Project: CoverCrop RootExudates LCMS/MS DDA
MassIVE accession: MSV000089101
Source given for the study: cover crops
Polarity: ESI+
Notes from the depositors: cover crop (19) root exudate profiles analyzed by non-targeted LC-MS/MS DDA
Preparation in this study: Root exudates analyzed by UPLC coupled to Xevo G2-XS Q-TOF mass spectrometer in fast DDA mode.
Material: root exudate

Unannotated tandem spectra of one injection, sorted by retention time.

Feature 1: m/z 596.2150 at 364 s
(149.023 1000),
(473.143 457),
(281.104 322),
(237.077 110),
(89.060 105),
(474.148 105),
(193.050 95),
(150.029 61),
(193.060 38),
(133.086 35),
(325.128 28),
(150.021 20),
(282.103 17),
(282.113 16),
(517.178 14),
(425.333 11),
(238.075 11)

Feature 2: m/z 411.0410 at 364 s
(187.001 1000),
(149.025 547),
(207.066 483),
(229.047 417),
(370.172 146),
(393.060 140),
(394.275 136),
(229.056 128),
(285.187 74),
(189.091 69),
(295.169 60),
(188.009 56),
(284.176 55),
(283.179 54),
(215.106 53),
(199.109 50),
(269.153 50),
(369.172 49)

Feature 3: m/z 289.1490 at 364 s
(143.086 1000),
(203.107 718),
(189.094 706),
(156.094 600),
(171.080 587),
(185.099 586),
(171.117 562),
(128.062 418),
(161.060 388),
(157.099 277),
(142.080 258),
(141.070 250),
(175.077 246),
(156.101 173),
(144.087 171),
(215.106 150),
(127.052 141),
(129.071 141)

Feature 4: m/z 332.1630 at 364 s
(246.120 1000),
(314.193 601),
(314.179 457),
(228.109 441),
(296.177 423),
(254.161 402),
(245.120 356),
(286.192 310),
(179.070 310),
(161.060 281),
(180.076 274),
(189.091 241),
(275.167 196),
(162.069 192),
(162.059 175),
(213.128 174),
(296.187 162),
(253.154 157)

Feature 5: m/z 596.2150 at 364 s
(149.024 1000),
(473.148 567),
(281.102 276),
(193.049 117),
(89.059 98),
(237.079 91),
(474.154 67),
(193.061 42),
(150.029 37),
(474.136 37),
(325.127 33),
(133.089 32),
(282.103 26),
(237.068 23),
(238.082 20),
(177.116 14),
(194.056 12),
(150.006 10)

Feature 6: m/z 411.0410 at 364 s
(187.001 1000),
(207.067 598),
(149.025 499),
(229.047 373),
(394.276 277),
(189.095 258),
(370.174 162),
(393.062 146),
(285.179 115),
(285.191 107),
(199.113 105),
(269.152 97),
(313.188 90),
(283.167 79),
(284.173 78),
(251.146 72),
(215.106 58),
(371.173 58)

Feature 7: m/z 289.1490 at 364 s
(143.087 1000),
(171.117 729),
(203.106 558),
(156.095 541),
(189.093 529),
(171.083 485),
(185.097 454),
(128.061 398),
(161.063 320),
(215.107 226),
(208.131 207),
(203.116 196),
(175.076 186),
(142.081 166),
(189.102 152),
(156.104 148),
(197.096 146),
(187.075 142)

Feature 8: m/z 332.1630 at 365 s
(246.121 1000),
(228.114 722),
(314.185 604),
(254.165 565),
(245.124 471),
(161.060 453),
(296.180 436),
(315.198 340),
(227.108 331),
(252.151 309),
(180.076 302),
(286.191 267),
(212.121 264),
(162.060 240),
(278.167 238),
(189.092 236),
(213.134 236),
(215.108 204)

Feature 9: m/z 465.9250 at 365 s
(89.062 1000),
(284.256 561),
(133.086 476),
(177.112 435),
(144.081 383),
(80.055 369),
(134.089 365),
(144.074 340),
(266.258 321),
(303.208 310),
(100.115 295),
(280.202 243),
(221.139 236),
(279.008 236),
(304.115 218),
(188.101 210),
(168.108 196),
(448.267 196)

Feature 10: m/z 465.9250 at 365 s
(124.082 1000),
(280.207 916),
(133.086 813),
(202.087 747),
(196.173 682),
(326.284 663),
(177.117 605),
(311.244 589),
(376.207 579),
(89.057 574),
(207.073 532),
(174.077 514),
(385.215 514),
(393.210 514),
(383.147 504),
(183.126 486),
(121.066 458),
(384.065 448)

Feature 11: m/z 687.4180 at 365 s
(177.115 1000),
(133.089 961),
(155.099 567),
(243.150 331),
(199.127 242),
(124.081 227),
(468.077 218),
(155.109 212),
(687.413 209),
(564.107 191),
(133.081 189),
(221.135 185),
(89.061 173),
(607.457 164),
(178.116 161),
(183.083 146),
(595.347 143),
(179.119 134)

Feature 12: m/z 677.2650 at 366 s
(353.172 1000),
(347.097 436),
(669.477 117),
(354.178 87),
(605.934 46),
(348.100 30),
(668.970 29),
(669.979 29),
(669.959 26),
(605.955 25),
(606.467 23),
(549.398 21)

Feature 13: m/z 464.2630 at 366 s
(121.064 1000),
(165.092 724),
(121.073 416),
(87.047 362),
(209.122 305),
(241.108 292),
(146.099 260),
(149.097 213),
(133.090 208),
(122.068 191),
(271.695 191),
(326.179 187),
(169.130 172),
(133.081 161),
(206.991 156),
(382.932 149),
(447.230 143),
(416.341 140)

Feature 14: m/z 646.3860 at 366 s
(215.128 1000),
(259.156 262),
(303.179 236),
(611.365 146),
(133.086 119),
(347.204 111),
(216.131 92),
(479.288 77),
(391.234 73),
(646.392 48),
(347.222 44),
(89.059 43),
(348.212 37),
(629.381 27),
(133.098 27),
(436.262 25),
(612.358 22),
(392.241 22)

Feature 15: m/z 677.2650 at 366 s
(353.172 1000),
(347.095 416),
(354.179 128),
(669.477 42),
(348.099 34),
(605.944 25),
(669.987 24)

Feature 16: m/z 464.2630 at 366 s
(165.094 1000),
(121.072 758),
(121.062 698),
(177.111 617),
(282.248 500),
(110.065 482),
(100.111 467),
(89.058 393),
(446.245 366),
(265.203 348),
(366.298 333),
(419.236 328),
(152.070 318),
(93.066 308),
(209.115 303),
(365.214 303),
(366.272 303),
(351.168 259)

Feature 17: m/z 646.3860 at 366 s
(215.129 1000),
(303.182 228),
(259.156 188),
(611.363 187),
(347.208 176),
(133.086 140),
(391.232 76),
(435.262 57),
(479.281 38),
(177.119 37),
(646.388 36),
(304.181 35),
(177.109 33),
(612.376 32),
(612.355 31),
(629.394 31),
(260.154 29),
(216.130 29)

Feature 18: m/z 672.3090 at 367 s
(313.179 1000),
(314.185 178),
(285.186 85),
(672.317 42),
(395.202 21),
(655.409 20),
(597.163 18),
(352.168 16),
(412.339 16),
(622.444 14),
(261.091 14),
(606.959 13),
(402.219 12),
(286.191 12),
(567.183 12),
(258.111 11),
(571.918 11),
(189.086 11)

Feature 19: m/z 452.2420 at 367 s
(354.121 1000),
(452.240 902),
(393.160 873),
(207.065 806),
(322.267 777),
(410.124 670),
(296.209 639),
(122.080 564),
(365.081 553),
(114.093 521),
(280.203 511),
(395.140 511),
(406.082 511),
(433.232 436),
(435.276 426),
(371.063 415),
(353.086 411),
(203.107 394)

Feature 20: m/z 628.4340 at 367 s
(619.451 1000),
(555.907 961),
(556.422 876),
(499.357 529),
(443.324 500),
(215.126 493),
(499.372 429),
(557.379 391),
(196.171 357),
(358.276 357),
(536.894 337),
(409.375 332),
(619.937 325),
(436.305 297),
(577.897 297),
(620.457 292),
(442.855 282),
(597.285 267)

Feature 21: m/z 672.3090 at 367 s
(313.181 1000),
(285.187 205),
(314.182 158),
(314.195 71),
(558.915 37),
(207.065 30),
(661.487 30),
(188.113 28),
(608.976 26),
(579.433 25),
(315.693 22),
(329.216 20),
(662.957 20),
(155.090 19),
(361.187 19),
(273.166 18),
(286.196 18),
(664.981 18)

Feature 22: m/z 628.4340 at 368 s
(628.436 1000),
(499.379 511),
(555.926 483),
(619.447 473),
(619.940 464),
(579.536 428),
(563.405 380),
(587.251 356),
(563.431 352),
(527.906 272),
(578.391 256),
(619.957 247),
(578.960 236),
(611.319 208),
(228.156 200),
(326.177 200),
(555.903 196),
(114.091 188)

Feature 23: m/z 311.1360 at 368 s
(283.169 1000),
(189.061 583),
(189.091 559),
(211.114 503),
(239.143 417),
(189.050 400),
(212.107 316),
(171.080 312),
(267.175 309),
(265.154 304),
(175.081 260),
(211.079 257),
(209.102 232),
(237.130 223),
(189.068 184),
(266.165 182),
(212.118 180),
(197.094 159)

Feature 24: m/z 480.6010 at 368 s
(144.076 1000),
(89.062 769),
(177.111 561),
(133.089 519),
(102.062 435),
(114.091 371),
(229.049 345),
(359.732 331),
(188.103 305),
(166.089 298),
(133.080 296),
(417.836 292),
(398.192 280),
(124.083 248),
(149.064 244),
(280.213 223),
(196.168 219),
(227.129 212)

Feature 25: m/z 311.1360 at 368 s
(283.169 1000),
(189.094 584),
(189.054 583),
(267.178 544),
(211.112 443),
(265.161 337),
(212.112 328),
(239.142 316),
(284.174 287),
(223.112 220),
(171.080 191),
(237.124 181),
(239.155 169),
(207.119 160),
(219.118 158),
(250.131 157),
(181.105 152),
(234.141 149)

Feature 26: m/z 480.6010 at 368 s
(144.077 1000),
(417.845 726),
(133.082 655),
(418.345 610),
(133.090 487),
(89.058 421),
(458.286 404),
(102.067 374),
(378.278 372),
(379.161 301),
(89.065 300),
(371.139 291),
(145.103 274),
(435.114 274),
(392.104 251),
(282.260 242),
(280.221 238),
(166.091 229)

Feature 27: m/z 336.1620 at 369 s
(180.123 1000),
(321.171 967),
(332.157 815),
(135.119 685),
(143.096 652),
(260.208 500),
(97.050 478),
(103.054 478),
(227.186 478),
(228.180 435),
(322.151 424),
(197.149 413),
(255.180 413),
(150.061 402),
(265.119 391),
(69.067 359),
(184.171 359),
(301.119 348)

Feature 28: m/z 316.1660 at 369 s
(212.117 1000),
(211.111 461),
(251.143 312),
(189.092 162),
(299.207 153),
(253.200 131),
(213.117 125),
(163.075 121),
(281.158 113),
(230.128 109),
(171.120 104),
(237.133 90),
(214.123 84),
(224.125 81),
(141.074 81),
(171.082 79),
(185.097 75),
(214.142 75)

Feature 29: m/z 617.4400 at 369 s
(608.468 1000),
(431.864 562),
(552.416 451),
(608.940 424),
(444.351 361),
(577.846 361),
(508.878 350),
(100.114 345),
(579.164 340),
(609.447 340),
(552.653 318),
(599.295 318),
(488.876 313),
(341.249 308),
(314.285 286),
(441.167 286),
(196.159 276),
(279.959 276)

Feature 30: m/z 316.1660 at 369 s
(212.116 1000),
(211.110 415),
(238.132 230),
(203.106 208),
(242.123 181),
(213.118 181),
(188.072 175),
(224.113 161),
(211.123 145),
(117.069 141),
(125.105 141),
(143.084 140),
(189.095 137),
(136.090 109),
(199.113 109),
(223.110 104),
(251.140 104),
(256.214 96)

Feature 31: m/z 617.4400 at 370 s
(608.947 1000),
(431.846 895),
(341.263 814),
(566.455 742),
(617.437 658),
(608.458 605),
(608.435 589),
(325.250 524),
(213.140 500),
(359.292 492),
(488.868 476),
(96.086 460),
(147.106 451),
(479.313 451),
(495.883 435),
(554.430 435),
(390.325 427),
(606.352 427)

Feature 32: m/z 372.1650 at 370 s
(302.189 1000),
(291.177 323),
(303.195 295),
(262.178 128),
(291.193 120),
(273.154 119),
(214.102 108),
(312.189 91),
(286.181 82),
(216.070 82),
(303.172 80),
(285.189 76),
(332.160 74),
(284.187 72),
(199.080 71),
(323.241 70),
(331.187 66),
(153.026 62)

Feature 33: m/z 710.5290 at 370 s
(693.519 1000),
(390.223 667),
(692.533 591),
(397.303 590),
(390.203 556),
(579.453 543),
(677.485 500),
(284.241 479),
(228.172 440),
(371.113 402),
(653.456 402),
(694.527 389),
(360.208 368),
(383.137 347),
(510.409 347),
(693.544 333),
(227.176 326),
(545.302 326)

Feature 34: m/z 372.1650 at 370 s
(302.189 1000),
(291.175 159),
(303.198 147),
(331.186 113),
(312.202 106),
(217.080 96),
(312.163 90),
(354.181 69),
(290.127 63),
(242.098 61),
(263.077 58),
(291.167 53),
(283.104 53),
(146.070 51),
(216.074 51),
(83.085 49),
(354.066 49),
(303.187 48)

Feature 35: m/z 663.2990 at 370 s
(343.157 1000),
(344.156 636),
(343.139 476),
(663.293 452),
(491.136 451),
(601.748 358),
(114.095 309),
(490.123 290),
(371.223 281),
(351.202 222),
(492.867 179),
(412.719 173),
(163.060 170),
(637.457 142),
(207.061 136),
(255.175 123),
(330.110 123),
(542.011 120)

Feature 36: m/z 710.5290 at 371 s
(466.363 1000),
(383.152 936),
(692.533 770),
(365.139 753),
(251.095 731),
(692.513 671),
(601.962 656),
(228.162 648),
(693.526 602),
(694.522 602),
(419.172 538),
(566.949 538),
(390.205 505),
(297.197 495),
(579.443 473),
(701.020 473),
(343.169 462),
(692.479 462)

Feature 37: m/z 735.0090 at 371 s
(735.019 1000),
(726.009 145),
(727.028 106),
(605.947 82),
(662.483 82),
(726.505 48),
(606.446 46),
(726.528 40),
(669.496 33),
(614.467 28),
(727.539 26),
(556.415 22),
(670.485 21),
(341.266 21),
(549.438 19),
(662.981 18),
(504.237 18),
(661.514 17)

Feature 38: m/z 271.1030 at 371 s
(214.099 1000),
(142.160 926),
(100.113 785),
(229.123 699),
(213.090 532),
(211.113 520),
(253.123 459),
(212.126 363),
(228.113 333),
(212.115 304),
(213.101 260),
(199.076 224),
(187.080 191),
(197.098 157),
(210.109 149),
(238.097 144),
(196.090 136),
(207.117 128)

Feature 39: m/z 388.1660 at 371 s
(348.159 1000),
(323.247 621),
(295.156 482),
(281.100 440),
(114.092 386),
(329.181 382),
(200.070 379),
(155.131 360)

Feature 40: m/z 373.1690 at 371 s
(359.224 1000),
(277.144 156),
(303.200 130),
(373.165 106),
(333.182 94),
(337.188 93),
(114.091 83),
(142.087 83),
(137.025 81),
(286.184 81),
(170.153 79),
(338.221 78),
(95.093 69),
(344.304 69),
(268.191 66),
(277.163 66),
(230.115 64),
(290.185 64)

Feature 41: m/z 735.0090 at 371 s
(735.020 1000),
(727.008 71),
(726.005 68),
(726.504 56),
(662.977 49),
(662.487 43),
(726.033 32),
(669.982 29),
(727.045 28),
(188.105 25),
(606.436 22),
(605.932 22),
(166.088 21),
(726.535 19),
(493.352 19),
(245.198 17),
(680.499 16),
(612.920 16)

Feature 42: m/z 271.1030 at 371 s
(142.160 1000),
(214.097 966),
(213.092 908),
(229.122 706),
(212.121 540),
(100.112 509),
(211.112 495),
(225.129 452),
(228.112 432),
(253.124 420),
(214.110 398),
(200.090 226),
(215.109 208),
(187.074 204),
(199.080 184),
(226.131 172),
(197.136 156),
(197.091 156)

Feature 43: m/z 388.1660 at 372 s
(348.157 1000),
(348.176 485),
(309.266 166),
(210.149 160),
(299.212 160),
(97.104 157),
(265.111 154),
(218.167 144),
(220.200 144),
(274.144 138),
(223.139 134),
(140.092 131),
(286.085 131),
(374.165 125),
(114.090 123),
(109.114 118),
(189.102 118),
(306.139 118)

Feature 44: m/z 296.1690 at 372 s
(211.112 1000),
(281.178 241),
(210.090 81),
(210.100 66),
(224.108 57)

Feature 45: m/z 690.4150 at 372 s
(215.127 1000),
(303.180 301),
(347.210 260),
(259.156 240),
(655.399 175),
(690.425 117),
(133.087 111),
(391.235 104),
(304.191 81),
(655.380 76),
(177.109 57),
(673.411 56),
(391.247 48),
(216.131 48),
(369.167 47),
(656.406 36),
(177.122 33),
(89.063 32)

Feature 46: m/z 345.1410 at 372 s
(199.113 1000),
(253.158 580),
(245.118 332),
(185.099 263),
(237.169 255),
(253.167 245),
(189.057 244),
(195.120 220),
(254.162 213),
(213.124 208),
(213.093 204),
(299.176 185),
(213.136 184),
(327.161 168),
(299.157 152),
(189.090 150),
(243.098 150),
(211.113 149)

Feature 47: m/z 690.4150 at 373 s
(215.127 1000),
(215.137 412),
(259.158 271),
(216.133 183),
(303.181 166),
(347.208 160),
(655.380 124),
(656.401 97),
(133.085 94),
(391.238 91),
(385.163 87),
(303.194 81),
(89.061 77),
(435.253 75),
(355.086 71),
(241.146 62),
(241.160 61),
(265.169 54)

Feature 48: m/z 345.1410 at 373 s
(199.112 1000),
(253.161 705),
(263.148 446),
(213.091 304),
(251.145 286),
(235.154 255),
(281.154 253),
(245.129 235),
(175.079 221),
(269.154 219),
(243.099 211),
(198.102 207),
(271.170 202),
(299.162 192),
(181.103 190),
(255.109 176),
(237.170 159),
(220.128 151)

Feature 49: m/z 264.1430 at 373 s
(249.152 1000),
(195.103 145),
(234.127 139),
(149.023 118),
(250.156 114),
(196.113 82),
(194.097 72),
(248.141 67),
(221.131 40),
(208.115 33),
(207.102 32),
(235.119 30),
(181.093 23),
(151.935 19),
(222.108 19),
(121.033 18),
(220.107 18),
(209.135 17)

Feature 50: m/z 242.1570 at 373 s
(199.137 1000),
(227.164 479),
(185.123 427),
(198.126 380),
(200.138 334),
(226.082 290),
(212.151 287),
(214.091 279),
(212.137 270),
(227.172 242),
(199.152 225),
(226.096 224),
(201.071 216),
(143.083 205),
(156.089 176),
(226.167 172),
(215.110 153),
(185.114 153)

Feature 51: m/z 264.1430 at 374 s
(249.152 1000),
(250.155 286),
(195.106 171),
(194.097 134),
(234.131 108),
(196.116 98),
(149.021 71),
(207.105 62),
(248.151 61),
(235.115 61),
(149.031 58),
(208.117 55),
(248.139 54),
(237.160 47),
(221.115 40),
(177.104 37),
(208.109 36),
(246.202 35)

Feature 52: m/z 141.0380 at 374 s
(115.055 1000),
(114.049 37),
(89.048 33),
(100.078 28),
(116.059 21),
(98.972 14),
(114.043 14),
(89.038 12)

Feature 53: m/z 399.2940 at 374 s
(269.225 1000),
(252.200 770),
(381.306 318),
(364.306 194),
(364.295 194),
(164.126 158),
(149.024 156),
(363.303 154),
(257.200 137),
(346.274 135),
(270.225 126),
(364.280 112),
(183.125 110),
(366.116 109),
(253.206 107),
(93.073 106),
(177.093 97),
(197.112 93)

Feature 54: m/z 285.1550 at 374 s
(211.116 1000),
(145.109 900),
(181.111 862),
(169.104 777),
(157.109 661),
(197.101 489),
(183.122 485),
(199.111 477),
(115.055 348),
(129.068 339),
(183.076 339),
(156.090 331),
(267.114 277),
(189.047 269),
(210.092 254),
(255.136 231),
(196.090 223),
(267.177 223)

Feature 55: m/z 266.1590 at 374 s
(251.136 1000),
(222.128 856),
(266.156 791),
(207.109 683),
(236.144 548),
(208.112 482),
(220.114 430),
(250.159 427),
(195.103 375),
(194.103 371),
(223.135 339),
(221.122 287),
(238.126 285),
(210.125 284),
(251.125 279),
(251.163 279),
(192.081 270),
(206.102 269)

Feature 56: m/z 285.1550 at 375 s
(197.098 1000),
(213.103 505),
(141.068 270),
(173.095 260),
(169.101 219),
(252.165 214),
(212.067 208),
(218.087 198),
(198.127 193),
(115.058 188),
(146.075 188),
(226.144 167),
(229.078 167),
(185.098 161),
(225.095 156),
(199.112 147),
(107.055 146),
(190.064 146)

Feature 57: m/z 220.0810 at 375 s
(205.087 1000),
(204.079 729),
(202.068 620),
(179.074 551),
(206.093 323),
(218.097 272),
(191.080 258),
(178.071 251),
(205.102 150),
(206.104 145),
(193.099 123),
(192.084 119),
(192.097 102),
(152.060 96),
(151.056 66),
(178.087 49),
(193.083 44),
(191.066 41)

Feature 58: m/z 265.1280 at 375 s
(195.106 1000),
(207.107 832),
(194.098 832),
(251.131 646),
(222.126 637),
(250.152 551),
(206.103 523),
(220.113 486),
(209.119 477),
(236.107 365),
(149.025 355),
(221.120 350),
(193.103 333),
(250.129 281),
(225.118 261),
(195.115 255),
(235.111 233),
(222.140 222)

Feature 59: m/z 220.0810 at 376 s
(205.090 1000),
(204.081 668),
(202.066 345),
(218.096 266),
(179.074 211),
(206.098 194),
(178.074 100),
(193.091 99),
(192.093 96),
(191.073 84),
(180.084 73),
(193.101 73),
(218.109 71),
(206.111 71),
(153.056 66),
(192.078 54),
(178.086 52),
(165.074 46)

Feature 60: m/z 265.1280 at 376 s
(194.099 1000),
(195.113 879),
(251.142 674),
(222.128 570),
(195.099 477),
(250.166 465),
(149.030 417),
(206.094 348),
(209.126 347),
(196.108 333),
(236.117 305),
(207.105 303),
(149.021 284),
(208.111 266),
(251.128 219),
(236.134 212),
(236.106 208),
(251.173 192)

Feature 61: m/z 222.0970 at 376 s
(207.105 1000),
(206.101 367),
(180.083 178),
(208.111 142),
(147.007 140),
(192.079 75),
(179.086 70),
(220.119 69),
(166.079 62),
(179.077 61),
(178.087 56),
(181.088 41),
(159.118 40),
(167.078 39),
(182.095 39),
(163.054 38),
(147.013 37),
(208.089 36)

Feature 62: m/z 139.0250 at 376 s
(113.038 1000),
(99.011 451),
(89.038 335),
(89.042 301),
(87.026 270),
(87.021 246),
(114.035 246),
(80.971 184),
(89.033 184),
(98.021 124),
(77.043 123),
(62.016 98),
(112.021 98),
(137.040 98),
(56.964 82),
(97.010 82),
(98.956 82),
(63.028 74)

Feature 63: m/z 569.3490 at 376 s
(229.047 1000),
(133.091 426),
(207.066 285),
(177.118 272),
(89.062 229),
(229.060 223),
(171.005 221),
(133.080 221),
(89.056 219),
(266.217 201),
(134.089 193),
(376.411 147),
(196.169 144),
(284.233 141),
(353.334 129),
(207.060 126),
(563.919 121),
(283.232 118)

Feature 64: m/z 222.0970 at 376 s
(207.104 1000),
(147.008 685),
(206.096 255),
(207.091 170),
(192.082 136),
(193.096 131),
(165.073 127),
(180.079 99),
(180.089 88),
(208.106 88),
(208.087 83),
(208.123 75),
(152.065 71),
(205.050 62),
(93.064 60),
(98.965 60),
(181.065 58),
(128.058 50)

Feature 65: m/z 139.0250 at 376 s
(113.039 1000),
(113.046 546),
(98.013 254),
(89.041 250),
(137.037 198),
(99.006 173),
(114.028 115),
(72.002 96),
(114.036 96),
(79.950 93),
(121.027 77),
(97.006 74),
(99.014 71),
(89.035 70),
(80.944 65),
(99.024 62),
(87.019 59),
(63.019 56)

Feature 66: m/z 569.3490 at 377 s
(229.053 1000),
(133.092 492),
(207.068 284),
(292.203 226),
(231.167 200),
(177.116 175),
(230.061 174),
(480.245 169),
(295.119 165),
(89.059 161),
(487.061 130),
(149.132 127),
(207.058 117),
(552.416 106),
(127.078 100),
(514.330 100),
(177.107 92),
(394.215 79)

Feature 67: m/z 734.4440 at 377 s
(215.128 1000),
(734.453 438),
(303.181 318),
(699.418 289),
(347.207 219),
(259.163 205),
(216.133 171),
(133.086 166),
(717.426 126),
(259.148 124),
(523.317 120),
(435.256 108),
(391.242 103),
(177.117 95),
(391.227 93),
(89.060 71),
(700.441 70),
(655.410 58)

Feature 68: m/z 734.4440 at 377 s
(215.129 1000),
(303.182 506),
(133.086 347),
(734.434 289),
(726.513 266),
(347.210 257),
(391.232 255),
(259.154 217),
(177.114 182),
(700.435 170),
(717.424 147),
(699.431 129),
(634.463 125),
(699.411 121),
(260.160 101),
(479.293 92),
(715.997 87),
(695.544 86)

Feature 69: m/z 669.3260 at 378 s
(353.172 1000),
(339.158 194),
(354.172 119),
(353.231 33),
(340.161 29),
(669.321 15)

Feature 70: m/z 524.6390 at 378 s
(114.094 1000),
(133.089 536),
(89.060 462),
(209.177 452),
(121.110 373),
(384.962 366),
(361.301 350),
(353.293 318),
(296.254 299),
(397.315 291),
(353.278 261),
(368.782 242),
(439.375 242),
(492.379 242),
(144.073 239),
(425.015 229),
(268.217 228),
(196.166 224)

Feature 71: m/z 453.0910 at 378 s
(305.101 1000),
(149.024 747),
(207.066 415),
(265.107 394),
(247.058 307),
(306.098 60),
(306.110 58),
(287.091 54),
(208.067 33),
(99.039 29),
(161.060 23),
(189.052 23),
(436.288 23),
(245.158 23),
(409.242 22),
(189.061 20),
(183.114 20),
(367.139 19)

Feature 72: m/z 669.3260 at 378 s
(353.182 1000),
(353.167 572),
(339.164 388),
(669.333 317),
(339.149 145),
(354.172 116),
(353.228 87),
(411.221 79),
(442.814 65),
(626.297 64),
(228.159 55),
(591.212 55),
(436.222 50),
(664.135 46),
(166.129 41),
(547.418 41),
(509.123 40),
(539.404 40)

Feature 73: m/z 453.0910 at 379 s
(305.101 1000),
(149.024 468),
(265.110 374),
(207.066 366),
(247.059 282),
(306.110 94),
(266.109 48),
(287.092 31),
(323.131 30),
(367.118 30),
(299.182 29),
(229.045 26),
(189.053 22),
(436.292 22),
(395.072 17),
(397.338 17),
(306.093 16),
(229.057 14)

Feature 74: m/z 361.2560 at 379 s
(279.207 1000),
(179.118 349),
(197.126 261),
(280.213 111),
(197.139 70),
(261.198 57),
(198.134 30),
(321.209 26),
(198.147 18),
(180.120 14)
